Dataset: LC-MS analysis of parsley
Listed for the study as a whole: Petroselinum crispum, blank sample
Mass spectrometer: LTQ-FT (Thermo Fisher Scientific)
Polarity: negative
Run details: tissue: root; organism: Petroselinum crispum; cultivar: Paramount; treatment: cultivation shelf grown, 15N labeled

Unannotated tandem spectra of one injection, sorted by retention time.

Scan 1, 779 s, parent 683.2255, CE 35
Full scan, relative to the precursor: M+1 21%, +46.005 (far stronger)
341.1574:100

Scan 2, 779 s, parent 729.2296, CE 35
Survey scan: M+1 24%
712.1841:100 520.2555:18

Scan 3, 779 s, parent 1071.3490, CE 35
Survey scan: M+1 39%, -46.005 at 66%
1052.1826:100 940.5267:18 760.1838:19

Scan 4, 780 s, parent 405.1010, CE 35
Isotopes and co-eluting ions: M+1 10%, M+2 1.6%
343.3857:29 342.4202:31 339.6197:100 245.3335:61 244.0787:31

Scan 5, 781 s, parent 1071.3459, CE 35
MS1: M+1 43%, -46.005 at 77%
939.9039:35 585.2318:100

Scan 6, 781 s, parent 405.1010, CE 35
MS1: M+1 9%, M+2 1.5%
343.1088:100 244.9263:99

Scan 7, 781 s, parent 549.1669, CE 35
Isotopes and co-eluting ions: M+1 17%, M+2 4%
207.2115:100

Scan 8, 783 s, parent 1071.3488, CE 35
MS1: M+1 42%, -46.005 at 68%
1051.9973:15 857.0710:100

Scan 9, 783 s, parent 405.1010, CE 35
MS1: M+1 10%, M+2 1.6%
342.0953:37 339.3156:100 245.1363:56 244.2725:100 225.2742:74

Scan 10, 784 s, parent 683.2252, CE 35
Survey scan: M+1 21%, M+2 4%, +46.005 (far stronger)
342.2002:74 341.1553:100

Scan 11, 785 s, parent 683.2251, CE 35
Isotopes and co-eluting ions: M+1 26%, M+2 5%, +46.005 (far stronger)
342.1949:87 341.1619:100

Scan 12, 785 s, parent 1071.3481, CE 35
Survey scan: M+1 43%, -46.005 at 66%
1051.9231:100 940.0812:36 857.8551:47 840.0266:29

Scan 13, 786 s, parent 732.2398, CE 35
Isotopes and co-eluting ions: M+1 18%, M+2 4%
713.2947:47 712.1998:100 341.0429:35

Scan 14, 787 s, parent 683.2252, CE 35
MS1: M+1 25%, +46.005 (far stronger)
342.2244:69 341.1351:100

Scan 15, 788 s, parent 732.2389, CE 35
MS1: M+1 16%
713.4680:24 712.4124:75 711.6249:100 682.8566:13

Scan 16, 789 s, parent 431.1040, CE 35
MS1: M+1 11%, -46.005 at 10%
385.3993:4 342.1913:10 341.2558:100

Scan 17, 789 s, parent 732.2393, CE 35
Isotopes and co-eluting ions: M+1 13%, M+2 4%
712.0753:100

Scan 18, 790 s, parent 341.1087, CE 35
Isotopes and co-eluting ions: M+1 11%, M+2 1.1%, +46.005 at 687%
180.0885:41 178.9783:100 162.1042:9 160.9980:25 148.9044:4 144.0507:12 143.0320:20 130.8691:5 119.9818:4 118.9553:22 113.9331:3 112.9812:25 101.9595:3 101.0171:10

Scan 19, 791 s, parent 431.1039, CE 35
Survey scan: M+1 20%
342.5659:9 341.0818:100 249.1879:9

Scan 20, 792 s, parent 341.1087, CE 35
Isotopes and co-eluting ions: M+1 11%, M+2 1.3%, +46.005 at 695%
179.9706:36 178.9524:100 161.9631:9 160.9384:8 148.8868:5 144.0232:8 142.9682:19 130.9829:10 124.9454:3 120.0553:5 118.9015:15 114.0634:4 113.0053:16 100.9186:7

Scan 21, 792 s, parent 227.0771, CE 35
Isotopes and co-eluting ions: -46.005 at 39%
181.1100:100

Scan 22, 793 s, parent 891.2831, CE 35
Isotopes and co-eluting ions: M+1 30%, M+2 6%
872.2939:100 759.8995:85 659.9274:50 605.2580:32 587.1542:27 545.0245:17

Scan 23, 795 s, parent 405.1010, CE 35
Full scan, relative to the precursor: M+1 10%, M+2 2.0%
341.2761:100 243.1147:22

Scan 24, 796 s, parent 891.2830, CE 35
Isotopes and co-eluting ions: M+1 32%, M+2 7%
872.1308:15 827.3706:18 826.7274:100 707.3804:64 706.4036:34 665.1005:46 502.9359:14 387.1072:24 386.1293:37 322.9966:16

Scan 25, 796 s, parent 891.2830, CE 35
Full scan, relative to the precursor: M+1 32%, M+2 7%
871.9156:7 760.0404:87 708.3480:39 678.6223:46 660.0871:100 545.1528:32

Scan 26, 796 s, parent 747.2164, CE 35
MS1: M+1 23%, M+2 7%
659.4383:94 585.6597:69 572.9763:25 509.2977:100

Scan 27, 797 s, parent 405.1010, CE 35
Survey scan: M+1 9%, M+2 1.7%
341.1866:76 243.0817:100 225.3716:21

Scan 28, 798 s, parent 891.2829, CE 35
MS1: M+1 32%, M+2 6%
827.2440:46 749.2980:30 586.8492:61 387.0016:100

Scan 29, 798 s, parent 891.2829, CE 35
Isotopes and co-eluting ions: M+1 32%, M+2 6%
872.2380:15 673.9324:10 660.1766:64 609.9612:100 550.0985:24

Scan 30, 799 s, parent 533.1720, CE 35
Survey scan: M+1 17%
500.8654:5 191.1883:100

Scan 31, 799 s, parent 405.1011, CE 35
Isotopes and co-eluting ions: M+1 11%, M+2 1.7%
341.4420:100

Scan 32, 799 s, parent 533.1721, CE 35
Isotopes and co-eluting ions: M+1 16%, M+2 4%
191.0228:100

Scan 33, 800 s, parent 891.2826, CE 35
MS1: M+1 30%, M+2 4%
872.0214:100 708.2815:22 670.0424:34 665.9912:14 588.1876:12

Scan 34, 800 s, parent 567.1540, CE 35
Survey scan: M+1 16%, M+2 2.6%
503.2457:100 405.1113:5 325.0934:9

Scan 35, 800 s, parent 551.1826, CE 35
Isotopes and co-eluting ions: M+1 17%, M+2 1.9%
506.4086:12 505.2162:6 504.5494:2 210.1205:46 209.1064:100

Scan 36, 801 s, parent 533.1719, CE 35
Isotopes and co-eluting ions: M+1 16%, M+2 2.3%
191.0077:100

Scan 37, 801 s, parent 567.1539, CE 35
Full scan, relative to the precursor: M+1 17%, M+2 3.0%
503.2177:100 325.1011:10

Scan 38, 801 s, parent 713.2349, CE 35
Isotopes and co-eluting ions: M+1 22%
209.1650:100

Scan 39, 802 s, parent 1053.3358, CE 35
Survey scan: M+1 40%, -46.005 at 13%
664.9496:100

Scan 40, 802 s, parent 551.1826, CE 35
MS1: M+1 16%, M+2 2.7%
506.2437:17 210.0717:44 208.9963:100

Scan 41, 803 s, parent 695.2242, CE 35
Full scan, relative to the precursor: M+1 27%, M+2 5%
608.2119:2 503.3077:100 323.2452:7

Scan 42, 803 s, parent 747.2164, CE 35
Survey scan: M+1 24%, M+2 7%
649.7043:10 583.2821:39 567.0680:20 555.1699:100 464.9877:52 295.2482:22 242.1053:15

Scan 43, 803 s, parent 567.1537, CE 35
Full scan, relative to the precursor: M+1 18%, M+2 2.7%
503.2544:100 325.1561:10

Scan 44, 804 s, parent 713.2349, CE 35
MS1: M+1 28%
209.1246:100

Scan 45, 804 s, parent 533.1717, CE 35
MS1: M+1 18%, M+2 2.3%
192.0156:64 191.0753:100

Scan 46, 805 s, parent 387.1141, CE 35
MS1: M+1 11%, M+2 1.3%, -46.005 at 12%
341.1624:100

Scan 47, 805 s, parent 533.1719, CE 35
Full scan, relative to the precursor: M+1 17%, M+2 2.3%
192.0828:42 191.0248:100

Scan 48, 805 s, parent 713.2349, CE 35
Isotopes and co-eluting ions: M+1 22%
607.0990:4 503.4056:14 209.1745:100 208.1363:5 207.1543:9

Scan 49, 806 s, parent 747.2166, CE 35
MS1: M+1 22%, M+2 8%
567.1443:20 555.0494:100 553.2178:14 537.3214:6 435.2378:14 411.1171:8 405.2679:3 403.9666:6 391.4144:2 387.3420:3 332.8767:9

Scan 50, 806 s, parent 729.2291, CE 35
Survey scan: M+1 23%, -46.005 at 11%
710.9529:19 665.4048:100

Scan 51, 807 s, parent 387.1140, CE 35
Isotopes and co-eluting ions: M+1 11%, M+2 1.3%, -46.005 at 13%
341.1852:100

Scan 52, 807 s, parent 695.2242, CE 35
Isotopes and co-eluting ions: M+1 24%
503.2574:100

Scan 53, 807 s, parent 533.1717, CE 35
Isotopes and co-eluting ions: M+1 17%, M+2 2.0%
192.0191:58 191.0508:100

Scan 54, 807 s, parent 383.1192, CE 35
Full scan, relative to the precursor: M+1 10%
191.0221:100

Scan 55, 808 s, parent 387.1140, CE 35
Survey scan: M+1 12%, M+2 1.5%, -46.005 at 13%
341.1528:100

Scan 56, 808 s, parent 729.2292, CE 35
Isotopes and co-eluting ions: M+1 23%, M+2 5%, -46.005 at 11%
684.5816:100

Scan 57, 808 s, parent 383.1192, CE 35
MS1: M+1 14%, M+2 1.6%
191.0094:100

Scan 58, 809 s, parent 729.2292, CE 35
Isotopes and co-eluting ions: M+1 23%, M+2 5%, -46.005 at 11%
664.7890:11 642.2469:17 586.2999:100

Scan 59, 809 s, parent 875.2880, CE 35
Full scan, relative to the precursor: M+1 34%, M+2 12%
747.4907:34 645.2579:45 623.0712:51 593.4250:45 554.9072:63 535.3540:38 439.1161:100 371.4185:42 369.2143:92

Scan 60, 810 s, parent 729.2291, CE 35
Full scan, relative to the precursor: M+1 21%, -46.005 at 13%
283.4240:100

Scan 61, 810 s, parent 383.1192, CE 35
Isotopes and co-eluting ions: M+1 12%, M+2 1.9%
191.0382:100

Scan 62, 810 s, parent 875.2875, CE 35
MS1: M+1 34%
816.2101:79 747.5152:25 737.4610:33 649.3618:100 645.3471:16 532.9350:41 309.2021:19

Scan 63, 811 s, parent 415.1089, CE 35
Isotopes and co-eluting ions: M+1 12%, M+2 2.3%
397.1075:16 372.0867:16 370.9887:100 354.8831:10 343.2297:5 299.2031:22 283.1461:18 265.1732:29 190.9920:66 150.9753:22

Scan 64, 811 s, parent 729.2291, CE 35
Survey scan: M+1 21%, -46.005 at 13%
684.3077:78 368.9379:91 353.2924:100

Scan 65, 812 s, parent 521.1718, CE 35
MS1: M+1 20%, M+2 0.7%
477.4079:100 341.6459:44 255.0024:22 178.8839:52

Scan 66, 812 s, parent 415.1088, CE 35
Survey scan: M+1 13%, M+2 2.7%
397.1817:31 371.1714:100 365.1059:16 352.0638:29 341.2231:37

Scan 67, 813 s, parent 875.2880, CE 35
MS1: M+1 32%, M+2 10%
532.9686:100 502.4244:53 385.2345:15 371.4336:64 369.1047:33 341.0237:29

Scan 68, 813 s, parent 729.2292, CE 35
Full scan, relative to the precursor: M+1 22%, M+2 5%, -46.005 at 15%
712.3815:78 684.1512:29 666.1814:50 665.2205:100 642.4565:17 628.0587:76 612.8987:69 586.1799:26 567.7064:48 408.2222:52 387.1259:39 385.1363:24 256.2628:33

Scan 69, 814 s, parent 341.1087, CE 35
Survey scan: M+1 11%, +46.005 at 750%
281.0354:3 178.9389:100 161.0079:17 142.9698:15 130.9853:7 118.8907:12 113.0089:17 100.9705:4

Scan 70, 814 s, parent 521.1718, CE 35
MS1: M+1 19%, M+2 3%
328.9279:30 179.1877:100

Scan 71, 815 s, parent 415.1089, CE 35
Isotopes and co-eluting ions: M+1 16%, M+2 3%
396.9517:9 372.3950:7 371.2677:100 327.1660:5 322.8710:4 299.2015:9 258.7448:7

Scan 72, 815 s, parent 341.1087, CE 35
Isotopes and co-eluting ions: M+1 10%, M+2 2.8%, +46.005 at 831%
178.8993:100 160.9459:23 149.0398:3 143.0269:19 130.9705:8 124.9996:2 118.9919:17 112.9986:18 100.9685:5

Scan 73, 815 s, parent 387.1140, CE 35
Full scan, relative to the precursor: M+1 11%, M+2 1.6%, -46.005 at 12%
342.1549:100 341.2621:13

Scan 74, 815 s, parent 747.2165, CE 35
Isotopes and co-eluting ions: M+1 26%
571.2884:19 567.1092:2 555.1313:100 519.3839:7 517.2689:20 435.3887:4 405.0334:27 392.4086:6 333.1682:7 312.2469:5 269.2436:13 243.0717:6

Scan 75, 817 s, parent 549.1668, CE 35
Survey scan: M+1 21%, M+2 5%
503.1496:100 399.3323:3 207.1357:54 159.1004:6

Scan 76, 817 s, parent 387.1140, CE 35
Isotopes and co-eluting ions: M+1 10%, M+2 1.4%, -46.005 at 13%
342.2745:100 341.1818:15

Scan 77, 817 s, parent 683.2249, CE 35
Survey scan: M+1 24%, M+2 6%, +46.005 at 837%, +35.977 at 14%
341.1772:100

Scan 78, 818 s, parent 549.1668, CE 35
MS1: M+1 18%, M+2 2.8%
531.4966:35 503.1876:100 459.3336:10 401.3552:83 369.1192:76

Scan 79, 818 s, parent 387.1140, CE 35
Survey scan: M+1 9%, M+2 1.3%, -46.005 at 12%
342.1760:100 341.2750:14

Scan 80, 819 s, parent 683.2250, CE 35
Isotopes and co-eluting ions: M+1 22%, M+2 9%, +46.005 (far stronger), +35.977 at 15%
341.2524:100

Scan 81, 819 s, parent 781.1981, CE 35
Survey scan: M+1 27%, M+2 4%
762.9734:7 734.0927:82 687.5284:24 601.0649:11 589.4118:40 557.2149:24 498.1703:9 438.8990:100 251.0949:29

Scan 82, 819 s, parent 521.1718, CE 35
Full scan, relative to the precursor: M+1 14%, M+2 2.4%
478.2607:100

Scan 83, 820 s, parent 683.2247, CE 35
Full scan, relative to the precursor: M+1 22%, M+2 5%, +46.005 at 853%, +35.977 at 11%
341.2368:100

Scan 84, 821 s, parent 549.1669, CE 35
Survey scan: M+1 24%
531.0102:84 505.8061:24 485.1528:100 325.1955:86

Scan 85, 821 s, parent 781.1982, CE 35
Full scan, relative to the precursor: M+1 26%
763.0123:100 735.2188:44 734.5425:10 733.5305:13 705.2957:19 631.3838:12 609.7603:96 601.3428:22 571.6053:45 532.4865:13 439.0878:47 367.3900:12 274.9908:12

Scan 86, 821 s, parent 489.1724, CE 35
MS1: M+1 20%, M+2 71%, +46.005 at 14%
341.1423:100 147.0120:56 146.0446:6

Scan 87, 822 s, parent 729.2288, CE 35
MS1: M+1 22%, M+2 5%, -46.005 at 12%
711.9465:61 687.5004:49 685.1789:71 667.1595:95 644.9136:100 559.4101:23 509.3907:21 444.9924:42

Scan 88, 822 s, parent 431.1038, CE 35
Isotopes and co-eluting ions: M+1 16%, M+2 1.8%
384.1417:4 351.2013:17 342.2440:11 341.3176:100 333.1895:3 225.0659:2 185.1004:21 145.1680:4 130.9177:6

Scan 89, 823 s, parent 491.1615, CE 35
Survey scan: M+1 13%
343.1257:8 342.1126:17 341.1552:9 149.0254:100 147.9496:4 147.0407:11

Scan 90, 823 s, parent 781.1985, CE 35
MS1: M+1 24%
749.7049:12 735.2497:16 650.3448:23 631.1469:15 575.0162:100 573.1043:17 570.9085:31 536.2627:28 533.2444:5 439.2103:83 438.1235:11 277.2090:38

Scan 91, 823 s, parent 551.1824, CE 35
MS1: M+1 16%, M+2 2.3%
533.9734:2 210.1108:49 209.0373:100
